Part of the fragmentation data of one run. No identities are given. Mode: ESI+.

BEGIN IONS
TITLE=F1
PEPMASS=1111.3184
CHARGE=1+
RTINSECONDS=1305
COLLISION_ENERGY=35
570.9133 236
753.9290 97
957.4600 115
981.2375 107
1052.7107 999
END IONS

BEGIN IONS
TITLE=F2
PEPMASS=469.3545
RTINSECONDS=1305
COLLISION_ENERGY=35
336.9374 505
338.0569 268
353.0737 999
361.1098 212
363.3343 366
380.1378 417
383.1801 224
411.2526 280
422.9880 493
424.9854 241
425.8627 228
427.8213 297
436.9665 725
450.7816 459
452.1020 270
452.9768 552
453.9963 527
454.9261 770
END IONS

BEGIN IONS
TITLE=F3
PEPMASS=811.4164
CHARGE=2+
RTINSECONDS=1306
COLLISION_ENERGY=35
665.8473 57
666.6509 101
680.0766 475
680.9871 124
722.6015 109
723.4667 47
736.6031 999
737.4756 163
788.0375 166
789.0593 49
793.6348 66
801.6782 58
994.4841 61
1065.4602 74
1164.5253 166
1165.5771 96
1221.5743 64
1222.6428 43
END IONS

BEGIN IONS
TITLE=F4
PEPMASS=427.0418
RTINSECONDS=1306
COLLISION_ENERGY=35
278.2171 165
279.0618 61
310.8675 31
383.2841 36
385.8725 40
394.9201 88
396.2179 42
397.3999 34
404.1751 45
408.3411 77
409.0923 134
410.4015 155
411.0108 999
412.0522 321
END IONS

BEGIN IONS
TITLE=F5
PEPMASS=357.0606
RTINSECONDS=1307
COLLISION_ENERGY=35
325.0672 107
339.0883 999
341.0621 142
END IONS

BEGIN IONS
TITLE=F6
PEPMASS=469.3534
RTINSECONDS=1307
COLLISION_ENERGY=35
320.0497 228
342.0160 230
353.1797 870
354.0536 435
396.9313 372
407.9713 331
408.9261 295
411.2367 360
422.8558 410
423.9375 451
425.1060 274
436.7793 820
438.9120 410
451.0377 659
453.1676 435
454.0686 353
455.0059 999
460.7555 492
END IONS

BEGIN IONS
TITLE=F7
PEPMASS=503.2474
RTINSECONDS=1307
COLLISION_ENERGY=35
173.0983 89
191.2093 297
209.1714 621
277.1098 40
290.9794 108
323.0065 175
337.3142 78
340.8787 66
370.9631 370
412.9586 88
436.9450 38
442.6988 38
455.9039 91
457.3164 50
461.4179 66
467.2177 68
484.9878 999
487.7892 98
END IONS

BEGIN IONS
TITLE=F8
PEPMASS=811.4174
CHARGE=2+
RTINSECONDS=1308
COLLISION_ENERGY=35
665.9982 190
666.9257 62
680.0860 954
681.0008 203
722.6199 164
736.3019 999
736.9211 899
737.5827 352
788.0284 330
788.9518 108
793.6812 94
801.7197 133
1065.5056 140
1066.5209 67
1164.5654 323
1165.5596 152
1221.5250 127
1222.5930 68
END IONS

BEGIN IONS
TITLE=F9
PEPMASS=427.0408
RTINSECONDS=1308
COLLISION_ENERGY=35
278.1121 197
279.2316 56
306.8800 37
337.1441 35
350.9125 57
367.3876 40
380.9227 49
382.8416 64
391.3076 30
395.1302 45
396.3708 34
399.3279 56
406.4248 34
408.3068 41
409.2395 102
410.0071 97
410.9535 999
411.9095 235
END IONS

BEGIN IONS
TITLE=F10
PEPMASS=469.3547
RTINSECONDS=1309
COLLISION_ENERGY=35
316.3734 353
320.3079 374
321.3256 511
336.0718 258
339.0948 268
353.1402 999
363.1803 278
379.8582 355
409.0501 340
423.1291 291
425.1521 747
437.0829 378
438.8893 410
450.9837 620
452.1147 266
453.0628 795
454.1764 318
455.1598 836
END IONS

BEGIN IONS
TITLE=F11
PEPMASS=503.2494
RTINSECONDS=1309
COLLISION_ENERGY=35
163.1561 43
191.2203 430
208.9846 999
281.1719 92
291.0895 47
341.1578 45
370.8970 760
373.3647 44
412.3047 61
412.9970 141
413.9449 40
457.0270 97
460.2687 45
484.9220 978
487.0642 81
488.2404 71
491.2120 56
494.4167 88
END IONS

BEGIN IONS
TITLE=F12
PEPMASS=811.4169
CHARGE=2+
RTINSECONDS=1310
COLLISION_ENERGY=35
666.0735 245
680.0800 944
681.0488 197
722.6382 194
736.3114 922
737.0330 999
737.9113 77
788.1158 333
789.1093 97
793.4992 140
801.7934 116
1065.5430 134
1066.5709 62
1164.5770 244
1165.5559 191
1166.6578 61
1221.5917 105
1222.6328 80
END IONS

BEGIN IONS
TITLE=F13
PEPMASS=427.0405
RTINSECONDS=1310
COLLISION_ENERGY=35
278.1405 139
351.1042 33
367.0001 36
396.0969 41
398.8691 33
408.2011 125
409.2353 108
409.9547 60
410.9676 999
411.9588 128
END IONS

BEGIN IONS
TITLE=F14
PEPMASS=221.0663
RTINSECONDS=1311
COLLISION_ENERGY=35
149.1180 999
161.0485 72
163.1791 81
167.0152 170
175.1426 600
176.9645 699
178.9542 84
179.9064 90
185.1079 155
189.2138 74
190.8054 170
192.9357 549
199.0870 115
203.0938 534
204.9789 445
206.9004 187
209.1984 124
212.0717 100
END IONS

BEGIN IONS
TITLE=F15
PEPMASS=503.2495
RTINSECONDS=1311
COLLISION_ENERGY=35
191.1686 237
209.1004 506
282.9615 101
291.1254 57
323.2025 80
340.9678 81
356.0344 63
370.9595 408
371.9864 45
372.9604 54
413.0595 307
456.9769 82
461.1494 37
471.1669 56
484.9319 999
486.9956 94
487.9218 47
488.5414 43
END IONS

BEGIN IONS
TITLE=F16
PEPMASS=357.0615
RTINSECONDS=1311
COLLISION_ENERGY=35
324.9981 112
339.0593 999
340.9780 144
END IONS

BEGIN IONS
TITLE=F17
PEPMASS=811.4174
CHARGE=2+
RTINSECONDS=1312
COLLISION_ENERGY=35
665.7670 65
666.5267 65
680.0501 484
680.9675 97
722.6196 137
736.5617 999
737.4661 188
788.0776 154
789.1769 45
793.5761 62
801.7368 72
994.5779 37
1065.4468 91
1066.4707 35
1164.5847 166
1165.5449 108
1221.6564 57
1222.6377 39
END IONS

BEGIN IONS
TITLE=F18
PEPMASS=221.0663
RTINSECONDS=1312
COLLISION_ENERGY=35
113.1026 62
149.1108 999
151.1752 65
161.1587 130
163.0053 57
165.1770 64
166.9924 172
175.0703 541
177.0085 779
179.1159 45
185.0365 104
192.9939 536
197.1997 50
200.2532 292
203.1393 220
204.9143 438
207.0253 66
211.2422 148
END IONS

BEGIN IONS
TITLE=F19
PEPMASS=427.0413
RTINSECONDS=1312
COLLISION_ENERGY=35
253.2329 37
261.1552 48
278.0092 258
334.2277 51
351.1770 37
353.9471 53
366.0303 33
381.0521 33
384.0936 44
394.9796 87
396.2522 38
408.0102 87
408.9453 93
410.4672 242
411.0783 999
412.1118 277
END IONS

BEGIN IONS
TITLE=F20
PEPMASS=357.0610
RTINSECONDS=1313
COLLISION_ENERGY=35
325.1387 98
339.0541 999
341.0250 148
END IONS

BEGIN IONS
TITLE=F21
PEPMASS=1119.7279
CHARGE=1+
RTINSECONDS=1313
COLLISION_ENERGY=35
483.1772 67
508.9039 131
776.1094 216
795.2054 418
833.5681 156
851.2905 603
925.8306 111
957.1479 513
1057.4233 806
1104.0038 999
END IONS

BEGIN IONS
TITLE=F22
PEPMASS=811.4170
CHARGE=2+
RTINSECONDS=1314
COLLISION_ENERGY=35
666.0708 217
679.8629 425
680.4824 588
722.6492 181
728.0596 74
736.2947 999
737.0301 972
737.9667 60
788.1164 316
789.0239 113
793.1959 144
801.7028 92
1065.4883 127
1066.4476 80
1164.5671 264
1165.5675 166
1221.6385 126
1222.6095 85
END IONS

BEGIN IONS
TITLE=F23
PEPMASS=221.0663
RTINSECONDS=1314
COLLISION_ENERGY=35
131.0978 35
149.0935 999
151.1553 57
163.1307 42
165.0586 91
167.0760 185
175.0932 567
177.0528 532
180.1454 39
188.9887 36
193.0149 427
194.8660 34
199.9398 176
203.1308 313
205.0340 404
209.0141 86
210.9050 32
211.9754 179
END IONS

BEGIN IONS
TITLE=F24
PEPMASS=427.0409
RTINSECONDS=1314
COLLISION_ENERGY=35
278.2629 166
366.2671 37
381.0813 43
382.1673 58
383.0486 34
395.1190 47
408.1543 86
409.0760 69
410.9095 999
412.1877 57
END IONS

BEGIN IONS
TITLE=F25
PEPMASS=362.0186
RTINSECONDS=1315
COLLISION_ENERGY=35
209.2207 112
232.1330 99
233.2239 288
299.3025 120
304.2226 106
315.9386 495
317.1216 104
318.0539 251
321.0864 147
326.2140 140
328.9163 131
334.1196 381
337.8859 113
343.3212 248
344.1859 999
346.0519 269
347.1909 426
353.7892 158
END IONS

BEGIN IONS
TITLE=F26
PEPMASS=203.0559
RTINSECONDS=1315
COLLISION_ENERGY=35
109.0251 40
113.0359 139
119.0746 97
125.1513 97
127.1161 83
138.1160 67
141.1822 151
143.1515 50
145.1149 42
151.0297 40
157.0703 40
172.8509 63
175.0278 999
181.9923 125
185.1227 237
END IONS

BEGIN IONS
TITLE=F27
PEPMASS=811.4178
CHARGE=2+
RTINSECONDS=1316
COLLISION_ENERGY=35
666.0612 231
679.8442 538
680.5717 480
722.6583 231
727.9714 98
736.3014 897
737.0534 999
788.1390 335
789.0731 59
793.1751 123
794.1065 62
801.7442 104
994.4202 69
1065.4907 112
1164.5410 307
1165.5416 169
1221.6089 113
1222.5714 89
END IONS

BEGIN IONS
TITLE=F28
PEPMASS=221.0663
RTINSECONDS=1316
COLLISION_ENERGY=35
113.1413 65
149.0806 939
151.1396 149
164.9963 95
167.1100 174
175.0446 702
176.9771 999
178.1609 78
179.0941 132
179.9366 95
191.0349 92
192.9160 600
200.1974 471
203.1295 562
205.0045 726
207.0578 68
208.8306 73
211.7513 183
END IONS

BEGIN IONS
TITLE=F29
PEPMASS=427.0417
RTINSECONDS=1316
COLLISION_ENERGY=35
278.2648 182
279.1167 45
307.9926 88
352.0131 33
354.3235 34
380.9820 56
382.9281 34
385.0804 35
394.9770 91
396.0908 37
408.1964 141
409.2409 98
410.3135 101
410.9969 999
412.0709 130
END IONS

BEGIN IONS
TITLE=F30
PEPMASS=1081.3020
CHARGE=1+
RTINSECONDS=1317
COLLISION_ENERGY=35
508.2405 223
723.5945 205
725.8901 734
745.4594 644
879.4242 355
897.6792 139
914.0691 692
962.5352 250
963.6509 433
983.8151 320
1002.9810 803
1010.4983 999
1014.8892 96
1037.8052 138
1053.5852 569
1062.8970 496
END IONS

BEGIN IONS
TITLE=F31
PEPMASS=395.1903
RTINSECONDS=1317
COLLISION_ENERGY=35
227.2491 38
311.2050 42
314.0894 47
318.8069 48
328.9302 58
336.8851 111
338.9398 61
363.2362 115
364.2652 69
367.0053 67
367.9169 57
371.9486 39
376.8581 347
378.8581 497
379.8898 999
380.8706 401
385.7396 137
392.1852 44
END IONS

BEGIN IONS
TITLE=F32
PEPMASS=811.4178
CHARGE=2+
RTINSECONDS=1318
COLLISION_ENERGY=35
666.0704 117
679.8041 269
680.5072 302
722.6664 116
728.1557 55
736.5899 999
737.5090 221
788.1561 163
789.0700 53
793.2200 83
793.9764 50
801.7398 67
994.5071 46
1065.4404 59
1164.5652 173
1165.5396 105
1221.6550 66
1222.5930 48
END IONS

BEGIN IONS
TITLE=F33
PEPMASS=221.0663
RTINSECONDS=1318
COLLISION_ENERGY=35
146.9968 69
149.1012 601
161.1470 63
163.1065 89
165.0676 78
167.0165 112
175.0349 999
177.0120 901
179.1564 75
180.0773 74
191.0681 116
193.0600 619
194.8228 76
203.0148 451
205.0155 575
207.0006 117
211.0864 90
212.0718 71
END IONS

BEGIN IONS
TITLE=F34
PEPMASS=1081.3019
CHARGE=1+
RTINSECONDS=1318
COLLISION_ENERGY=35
320.9531 174
564.3695 115
655.4016 307
725.1415 254
738.1666 126
919.2701 489
947.2762 126
964.5482 400
1010.4780 227
1041.0140 135
1045.3230 140
1052.4091 999
1053.6993 743
END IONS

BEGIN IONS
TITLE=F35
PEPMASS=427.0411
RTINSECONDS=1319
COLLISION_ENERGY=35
212.2564 38
278.1407 195
279.1914 38
351.1689 33
378.8844 35
381.0690 93
382.2017 45
394.8503 67
396.1398 89
398.8816 40
408.2668 160
409.1400 137
410.2373 86
410.9734 999
412.1081 134
419.1429 33
END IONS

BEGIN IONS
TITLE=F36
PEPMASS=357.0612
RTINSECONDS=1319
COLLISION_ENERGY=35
325.0540 114
339.0741 999
340.9906 143
END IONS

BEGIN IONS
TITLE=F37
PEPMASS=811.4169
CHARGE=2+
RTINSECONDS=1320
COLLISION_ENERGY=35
666.1226 141
680.0615 486
681.0104 105
722.6412 119
727.6208 52
736.5723 999
737.5121 227
787.8436 97
788.5317 140
793.5415 72
801.7025 67
1065.4705 76
1066.4971 51
1164.5239 166
1165.5369 117
1166.5002 31
1221.5995 82
1222.5920 46
END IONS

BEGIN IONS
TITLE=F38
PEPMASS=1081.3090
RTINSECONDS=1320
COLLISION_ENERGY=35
863.3839 303
919.2263 425
931.9598 999
964.6483 414
979.5819 188
1037.6592 936
1053.1925 400
1053.9412 419
1072.5780 522
END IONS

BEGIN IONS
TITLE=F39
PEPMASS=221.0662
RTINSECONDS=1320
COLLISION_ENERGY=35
149.1154 666
151.2001 128
161.1287 71
164.9582 160
167.0825 95
174.9741 911
176.9865 999
178.9144 167
179.9216 90
183.0817 73
190.8413 65
192.9689 590
195.1561 87
203.2023 460
205.0603 366
209.0483 75
211.1691 102
212.0909 81
END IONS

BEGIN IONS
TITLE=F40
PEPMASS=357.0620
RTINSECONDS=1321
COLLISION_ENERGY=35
325.1191 101
339.0199 999
341.0483 151
END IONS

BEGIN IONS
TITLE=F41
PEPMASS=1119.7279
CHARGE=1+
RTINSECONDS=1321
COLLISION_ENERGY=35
426.1767 53
449.3102 119
507.1588 33
539.1404 45
563.8446 146
649.4227 45
682.3859 104
930.7439 137
943.4915 206
957.1730 194
987.3123 64
995.5763 999
1029.1821 302
1087.4521 56
1089.8076 111
1101.4043 291
END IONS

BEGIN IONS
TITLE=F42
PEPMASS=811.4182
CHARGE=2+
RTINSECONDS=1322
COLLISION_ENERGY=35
666.0685 210
680.1166 789
681.0240 182
722.4575 115
723.1795 108
736.3364 823
737.0117 999
738.0193 84
788.1325 235
788.8628 82
793.1536 109
794.0183 72
801.6505 121
994.4973 69
1065.4952 86
1164.5944 289
1165.6228 165
1221.5594 113
END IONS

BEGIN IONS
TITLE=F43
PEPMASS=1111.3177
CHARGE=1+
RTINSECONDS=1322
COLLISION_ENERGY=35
315.2484 400
481.2913 52
559.2046 137
597.3523 223
850.5873 123
949.4452 78
991.8046 296
1052.4961 999
1053.7949 853
1066.8840 254
1079.2974 207
1092.7014 392
END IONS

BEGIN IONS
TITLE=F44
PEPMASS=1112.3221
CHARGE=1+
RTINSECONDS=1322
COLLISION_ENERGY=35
618.2520 999
643.1449 159
655.5499 225
707.1323 178
856.6090 653
942.5974 359
949.8666 92
996.6172 291
1005.6816 130
1054.8127 394
END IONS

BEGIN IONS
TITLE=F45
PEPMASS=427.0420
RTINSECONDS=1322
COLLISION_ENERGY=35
278.1544 198
366.1977 59
382.1621 34
395.1153 37
396.3016 37
408.2779 51
409.0742 72
410.2917 97
410.9885 999
411.9861 90
END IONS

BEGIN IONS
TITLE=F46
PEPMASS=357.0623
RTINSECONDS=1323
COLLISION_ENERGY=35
325.0478 106
339.0703 999
340.9576 151
END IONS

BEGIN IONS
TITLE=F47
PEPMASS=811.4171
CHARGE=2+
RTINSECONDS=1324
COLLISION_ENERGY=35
665.8866 80
666.5538 104
679.8257 258
680.5540 380
722.6288 121
727.8021 54
736.6004 999
737.4835 194
787.8161 107
788.5287 135
793.1407 82
794.1020 49
801.8901 69
1065.4612 81
1066.4828 50
1164.5352 192
1165.5348 100
1221.5732 64
END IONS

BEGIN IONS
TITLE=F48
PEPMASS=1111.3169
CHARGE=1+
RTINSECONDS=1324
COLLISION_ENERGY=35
527.1628 68
947.5626 367
999.4460 110
1052.6444 999
1092.6467 138
END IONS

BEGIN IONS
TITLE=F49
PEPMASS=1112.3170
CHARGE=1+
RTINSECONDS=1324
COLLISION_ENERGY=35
608.2808 705
644.3569 189
858.0221 999
909.0615 247
997.7046 243
998.8335 416
1046.5511 362
1052.3557 64
1053.4669 569
1054.3716 129
1096.3616 370
END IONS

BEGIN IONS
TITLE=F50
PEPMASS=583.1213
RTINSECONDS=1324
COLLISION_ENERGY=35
177.1316 174
195.0630 67
287.1229 999
339.0829 131
355.0204 41
371.0011 117
379.1183 43
420.3306 38
500.6998 36
501.4157 192
502.0451 303
503.0886 225
537.1288 34
END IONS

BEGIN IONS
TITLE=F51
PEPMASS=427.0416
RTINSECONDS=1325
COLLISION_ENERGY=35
278.1065 133
279.2918 30
395.1174 37
396.4687 50
408.4252 68
409.3160 40
410.9574 999
412.0195 87
END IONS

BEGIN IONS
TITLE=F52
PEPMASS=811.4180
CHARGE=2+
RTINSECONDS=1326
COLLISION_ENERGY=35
665.8359 97
666.5412 70
680.0401 517
680.9650 86
722.7043 143
723.5874 41
727.6823 49
736.5947 999
737.4738 201
787.7963 97
788.5808 160
793.2318 100
794.1044 51
801.7612 79
1065.4111 87
1164.4912 148
1165.5549 109
1221.5681 57
END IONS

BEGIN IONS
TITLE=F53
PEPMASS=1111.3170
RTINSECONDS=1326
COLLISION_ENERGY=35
768.2605 540
898.6067 342
951.3728 68
981.4697 156
999.7787 183
1052.5752 999
1053.6650 461
1082.6451 374
1092.6771 522
END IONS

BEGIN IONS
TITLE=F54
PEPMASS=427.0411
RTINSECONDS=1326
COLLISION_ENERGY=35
278.1326 235
340.1836 50
351.0432 38
394.9428 88
409.0804 91
411.1209 999
411.9773 158
END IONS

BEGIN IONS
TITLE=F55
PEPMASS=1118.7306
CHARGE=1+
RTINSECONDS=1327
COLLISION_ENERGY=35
609.0907 209
708.9490 167
767.5714 240
866.8226 477
871.5668 212
924.5040 138
939.3745 407
957.4052 999
1075.2877 749
1101.2417 857
END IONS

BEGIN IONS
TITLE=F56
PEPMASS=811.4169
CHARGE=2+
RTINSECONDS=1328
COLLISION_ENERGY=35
665.9987 106
680.0748 468
681.0235 118
722.6752 103
736.5820 999
737.5171 195
787.8245 79
788.6167 125
793.1375 58
794.0049 57
801.6531 78
994.4000 32
1065.4492 81
1066.5593 56
1164.5090 138
1165.5005 96
1221.5875 53
1222.6478 42
END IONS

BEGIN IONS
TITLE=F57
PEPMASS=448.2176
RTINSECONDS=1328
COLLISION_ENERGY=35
195.1354 999
196.1543 69
236.1442 198
246.2230 52
318.1218 74
319.9154 72
325.2408 97
356.3412 68
358.1048 62
366.9547 86
386.2417 59
403.1129 105
416.0464 101
417.4594 89
420.4527 73
430.3066 307
431.8291 364
432.9854 221
END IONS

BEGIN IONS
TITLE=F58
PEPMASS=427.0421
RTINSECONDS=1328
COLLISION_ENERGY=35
255.2334 35
278.2310 197
283.3561 33
383.1429 40
395.1417 59
408.3974 60
409.1304 80
410.8852 999
412.0214 163
END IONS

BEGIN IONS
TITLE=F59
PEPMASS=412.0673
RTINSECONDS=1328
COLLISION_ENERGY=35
208.9973 110
282.9840 999
337.0253 101
339.0263 31
343.8829 32
END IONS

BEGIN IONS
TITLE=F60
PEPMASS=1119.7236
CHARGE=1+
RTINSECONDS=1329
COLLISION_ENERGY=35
463.8026 406
708.0938 229
785.1360 999
943.1174 341
1038.9180 241
1047.6593 185
1073.5358 655
1083.4924 260
END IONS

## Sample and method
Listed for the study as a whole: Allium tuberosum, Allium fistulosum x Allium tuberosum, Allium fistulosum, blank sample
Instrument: LTQ-FT (Thermo Fisher Scientific)
Sample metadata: cultivar: Nissatonegi; tissue: leaf; organism: Allium fistulosum
Dataset: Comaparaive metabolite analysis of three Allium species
